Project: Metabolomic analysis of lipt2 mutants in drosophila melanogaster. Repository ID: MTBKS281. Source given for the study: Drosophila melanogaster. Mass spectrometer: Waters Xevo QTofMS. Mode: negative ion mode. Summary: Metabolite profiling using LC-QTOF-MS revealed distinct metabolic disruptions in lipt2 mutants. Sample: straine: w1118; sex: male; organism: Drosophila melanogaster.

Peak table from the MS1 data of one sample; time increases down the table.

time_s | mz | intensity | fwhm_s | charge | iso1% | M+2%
912 | 255.236 | 7.1e1 | 5 | - | - | -
913 | 227.200 | 3.5e3 | 3 | 1 | 12 | -
913 | 564.330 | 7.0e1 | 5 | 1 | 36 | -
914 | 277.217 | 7.3e2 | 4 | - | - | -
915 | 712.497 | 6.7e1 | 10 | 1 | 64 | 21
915 | 200.097 | 5.0e1 | 24 | - | - | -
916 | 253.216 | 6.5e3 | 4 | 1 | 10 | -
916 | 307.228 | 1.2e3 | 3 | 1 | 20 | -
916 | 353.237 | 6.9e1 | 5 | - | - | -
916 | 217.049 | 1.2e2 | 41 | - | - | -
917 | 241.218 | 2.4e2 | 4 | - | - | -
918 | 279.232 | 4.6e3 | 3 | 1 | 21 | -
918 | 281.247 | 2.1e2 | 4 | - | - | -
918 | 478.289 | 1.9e2 | 6 | - | - | -
918 | 315.213 | 1.4e2 | 4 | - | - | -
918 | 377.275 | 1.3e2 | 35 | - | - | -
918 | 317.211 | 5.3e1 | 3 | - | - | -
919 | 478.297 | 1.8e2 | 4 | - | - | -
920 | 267.234 | 2.0e2 | 4 | 1 | 18 | -
920 | 283.266 | 1.1e2 | 19 | - | - | -
920 | 566.353 | 4.7e1 | 7 | - | - | -
922 | 795.600 | 5.1e1 | 16 | 1 | 74 | -
922 | 383.257 | 3.1e1 | 6 | - | - | -
923 | 301.240 | 1.9e2 | 4 | 1 | 25 | -
923 | 367.245 | 1.6e2 | 15 | 1 | 27 | 42
923 | 512.478 | 1.1e2 | 4 | - | - | -
923 | 481.330 | 3.5e1 | 9 | - | - | -
923 | 112.984 | 3.2e1 | 9 | - | - | -
923 | 891.581 | 3.2e1 | 7 | 1 | 59 | -
923 | 255.234 | 8.1e3 | 4 | 1 | 18 | 2
923 | 130.944 | 9.5e2 | 41 | 1 | 14 | 5
923 | 100.934 | 8.8e2 | 18 | 1 | 12 | 4
923 | 381.260 | 7.7e1 | 10 | - | - | -
923 | 202.094 | 3.0e1 | 22 | - | - | -
923 | 181.073 | 3.0e1 | 8 | - | - | -
924 | 537.494 | 1.7e2 | 3 | 1 | 38 | -
924 | 98.940 | 6.0e1 | 8 | - | - | -
924 | 405.301 | 3.3e1 | 14 | - | - | -
925 | 317.227 | 1.5e2 | 5 | - | - | -
925 | 128.951 | 5.8e1 | 43 | - | - | -
925 | 796.597 | 3.1e1 | 5 | - | - | -
925 | 726.548 | 3.0e1 | 8 | - | - | -
926 | 281.248 | 6.0e3 | 4 | 1 | 17 | -
926 | 563.506 | 2.1e2 | 4 | - | - | -
927 | 284.270 | 5.7e1 | 6 | - | - | -
928 | 269.250 | 1.5e2 | 6 | - | - | -
929 | 391.287 | 1.1e2 | 14 | - | - | -
929 | 439.355 | 4.9e1 | 4 | - | - | -
930 | 378.279 | 3.7e1 | 9 | - | - | -
931 | 405.307 | 3.1e1 | 18 | - | - | -
932 | 738.509 | 7.4e1 | 8 | 1 | 53 | -
934 | 153.868 | 3.6e1 | 11 | - | - | -
935 | 568.532 | 4.8e1 | 6 | - | - | -
935 | 778.470 | 4.5e1 | 3 | - | - | -
935 | 132.902 | 3.2e1 | 6 | - | - | -
935 | 283.263 | 3.7e3 | 6 | 1 | 22 | -
935 | 381.258 | 4.1e1 | 8 | 1 | 34 | -
936 | 134.895 | 4.5e2 | 9 | 1 | 13 | 37
936 | 283.559 | 1.4e2 | 3 | - | - | -
936 | 567.538 | 1.4e2 | 4 | - | - | -
936 | 329.270 | 1.3e2 | 7 | - | - | -
936 | 319.240 | 8.5e1 | 6 | - | - | -
936 | 367.246 | 7.1e1 | 7 | - | - | -
936 | 321.237 | 3.1e1 | 4 | - | - | -
937 | 351.253 | 3.0e1 | 3 | - | - | -
937 | 102.932 | 3.7e1 | 5 | - | - | -
939 | 309.281 | 5.1e1 | 7 | - | - | -
939 | 279.233 | 3.1e1 | 12 | - | - | -
939 | 826.569 | 3.1e1 | 10 | - | - | -
941 | 281.247 | 3.6e1 | 13 | - | - | -
942 | 688.491 | 1.5e2 | 9 | 1 | 43 | -
942 | 136.892 | 8.4e1 | 34 | - | - | -
945 | 831.488 | 4.3e1 | 6 | - | - | -
946 | 831.507 | 3.7e1 | 6 | - | - | -
947 | 776.557 | 3.9e1 | 8 | - | - | -
951 | 857.518 | 6.3e1 | 5 | 1 | 49 | -
952 | 230.869 | 9.0e1 | 62 | - | - | -
952 | 782.500 | 4.2e1 | 3 | - | - | -
952 | 284.270 | 2.9e1 | 31 | - | - | -
953 | 807.504 | 4.6e1 | 5 | - | - | -
954 | 311.296 | 9.2e1 | 8 | 1 | 23 | -
955 | 200.858 | 9.6e1 | 57 | - | - | -
955 | 715.516 | 5.4e1 | 14 | - | - | -
957 | 833.520 | 1.0e2 | 6 | - | - | -
957 | 834.512 | 6.3e1 | 4 | 1 | 33 | -
958 | 714.508 | 9.9e1 | 15 | - | - | -
958 | 217.051 | 3.4e1 | 6 | - | - | -
962 | 859.537 | 8.9e1 | 4 | - | - | -
962 | 279.234 | 3.0e1 | 10 | - | - | -
963 | 745.496 | 3.0e1 | 5 | 1 | 46 | -
965 | 802.560 | 5.1e1 | 12 | - | - | -
965 | 784.511 | 3.6e1 | 3 | - | - | -
966 | 795.590 | 3.8e1 | 14 | 1 | 54 | -
966 | 279.231 | 3.4e1 | 15 | - | - | -
968 | 131.945 | 7.9e1 | 63 | - | - | -
969 | 217.048 | 3.5e1 | 8 | - | - | -
971 | 740.530 | 5.3e1 | 6 | - | - | -
973 | 740.521 | 6.3e1 | 8 | 1 | 65 | -
975 | 795.600 | 5.0e1 | 20 | - | - | -
975 | 217.050 | 4.0e1 | 14 | - | - | -
980 | 786.539 | 3.1e1 | 6 | - | - | -
984 | 891.576 | 3.0e1 | 19 | 1 | 70 | -
996 | 255.231 | 9.6e1 | 31 | - | - | -
996 | 279.230 | 3.5e1 | 12 | - | - | -
996 | 891.571 | 3.3e1 | 11 | - | - | -
997 | 217.046 | 3.8e1 | 8 | - | - | -
999 | 796.596 | 3.2e1 | 22 | - | - | -
1000 | 200.858 | 1.2e2 | 60 | - | - | -
1000 | 201.857 | 3.4e1 | 14 | - | - | -
1000 | 283.264 | 1.1e2 | 30 | - | - | -
1001 | 230.869 | 1.1e2 | 33 | - | - | -
1003 | 795.589 | 6.5e1 | 21 | - | - | -
1004 | 495.295 | 3.0e1 | 3 | - | - | -
1005 | 716.518 | 6.8e1 | 5 | 1 | 54 | -
1005 | 102.933 | 2.9e1 | 11 | - | - | -
1006 | 217.050 | 3.3e1 | 6 | - | - | -
1007 | 201.862 | 3.0e1 | 15 | - | - | -
1008 | 716.524 | 6.3e1 | 9 | - | - | -
1009 | 255.234 | 7.7e1 | 13 | - | - | -
1009 | 795.597 | 5.3e1 | 14 | - | - | -
1009 | 127.002 | 3.5e1 | 9 | - | - | -
1011 | 796.588 | 3.2e1 | 9 | - | - | -
1012 | 101.934 | 5.6e1 | 21 | - | - | -
1012 | 136.890 | 3.4e1 | 5 | - | - | -
1012 | 132.943 | 3.2e1 | 11 | - | - | -
1012 | 134.893 | 9.1e1 | 22 | - | - | -
1013 | 660.472 | 3.9e1 | 8 | 1 | 41 | -
1016 | 92.927 | 4.0e1 | 10 | - | - | -
1016 | 217.046 | 3.7e1 | 13 | - | - | -
1016 | 92.930 | 3.3e1 | 10 | - | - | -
1016 | 98.939 | 3.1e1 | 25 | - | - | -
1019 | 89.024 | 1.8e2 | 85 | 1 | 5 | -
1019 | 70.947 | 7.7e1 | 8 | - | - | -
1019 | 72.945 | 7.2e1 | 8 | - | - | -
1019 | 686.476 | 5.7e1 | 4 | - | - | -
1019 | 94.927 | 2.9e1 | 10 | - | - | -
1020 | 112.985 | 3.1e2 | 3 | - | - | -
1020 | 102.956 | 7.4e1 | 5 | - | - | -
1021 | 127.000 | 1.4e3 | 4 | 1 | 4 | -
1021 | 181.070 | 1.9e2 | 3 | - | - | -
1021 | 116.972 | 1.4e2 | 3 | - | - | -
1021 | 276.991 | 9.6e1 | 3 | - | - | -
1021 | 358.995 | 7.5e1 | 3 | - | - | -
1021 | 141.015 | 4.6e3 | 3 | - | - | -
1021 | 305.022 | 7.0e2 | 2 | - | - | -
1021 | 223.019 | 5.9e2 | 3 | - | - | -
1021 | 387.026 | 4.1e2 | 2 | - | - | -
1021 | 59.015 | 3.6e2 | 5 | 1 | 4 | -
1021 | 291.007 | 3.2e2 | 3 | - | - | -
1021 | 142.022 | 2.7e2 | 3 | - | - | -
1021 | 141.225 | 2.4e2 | 3 | - | - | -
1021 | 209.005 | 2.0e2 | 3 | - | - | -
1021 | 567.005 | 1.8e2 | 2 | - | - | -
1021 | 143.023 | 7.0e1 | 3 | - | - | -
1022 | 320.996 | 4.4e2 | 2 | - | - | -
1022 | 402.999 | 3.9e2 | 3 | - | - | -
1022 | 418.974 | 2.6e2 | 3 | 1 | 11 | -
1022 | 500.978 | 2.1e2 | 3 | - | - | -
1022 | 336.972 | 1.9e2 | 4 | - | - | -
1022 | 582.979 | 1.7e2 | 3 | - | - | -
1022 | 598.956 | 1.2e2 | 3 | - | - | -
1022 | 502.944 | 9.8e1 | 3 | - | - | -
1022 | 696.930 | 5.2e1 | 3 | - | - | -
1022 | 698.896 | 4.8e1 | 4 | - | - | -
1023 | 156.990 | 7.7e2 | 4 | - | - | -
1023 | 238.992 | 1.9e2 | 3 | - | - | -
1023 | 142.975 | 1.8e2 | 6 | - | - | -
1023 | 404.961 | 1.6e2 | 5 | - | - | -
1023 | 158.990 | 7.1e1 | 5 | - | - | -
1023 | 614.926 | 6.3e1 | 4 | - | - | -
1023 | 488.936 | 4.5e1 | 3 | - | - | -
1023 | 570.935 | 4.1e1 | 5 | - | - | -
1023 | 780.903 | 3.6e1 | 2 | - | - | -
1023 | 322.961 | 9.9e1 | 6 | - | - | -
1023 | 224.982 | 5.4e1 | 7 | - | - | -
1023 | 292.969 | 3.8e1 | 4 | - | - | -
1024 | 128.961 | 3.2e1 | 6 | - | - | -
1026 | 284.989 | 4.9e1 | 4 | - | - | -
1026 | 173.105 | 3.1e1 | 4 | - | - | -
1026 | 299.003 | 6.3e1 | 7 | - | - | -
1026 | 187.008 | 6.0e1 | 5 | - | - | -
1027 | 217.002 | 1.2e3 | 6 | 1 | 7 | -
1027 | 202.987 | 6.8e2 | 6 | 1 | 7 | -
1027 | 360.976 | 2.4e2 | 4 | - | - | -
1027 | 188.972 | 2.3e2 | 7 | - | - | -
1027 | 458.955 | 4.1e1 | 6 | - | - | -
1028 | 374.992 | 2.7e2 | 6 | - | - | -
1028 | 346.962 | 1.3e2 | 6 | - | - | -
1028 | 532.983 | 7.7e1 | 4 | - | - | -
1028 | 518.962 | 7.7e1 | 4 | - | - | -
1028 | 504.951 | 4.4e1 | 3 | - | - | -
1028 | 616.937 | 4.2e1 | 5 | - | - | -
1030 | 226.954 | 5.8e1 | 3 | - | - | -
1030 | 398.952 | 3.9e1 | 4 | - | - | -
1032 | 173.972 | 5.7e1 | 13 | - | - | -
1033 | 231.978 | 1.3e2 | 10 | - | - | -
1033 | 217.965 | 8.8e1 | 6 | - | - | -
1033 | 217.962 | 9.3e1 | 12 | - | - | -
1035 | 232.978 | 2.9e1 | 3 | - | - | -
1037 | 184.961 | 1.0e2 | 16 | - | - | -
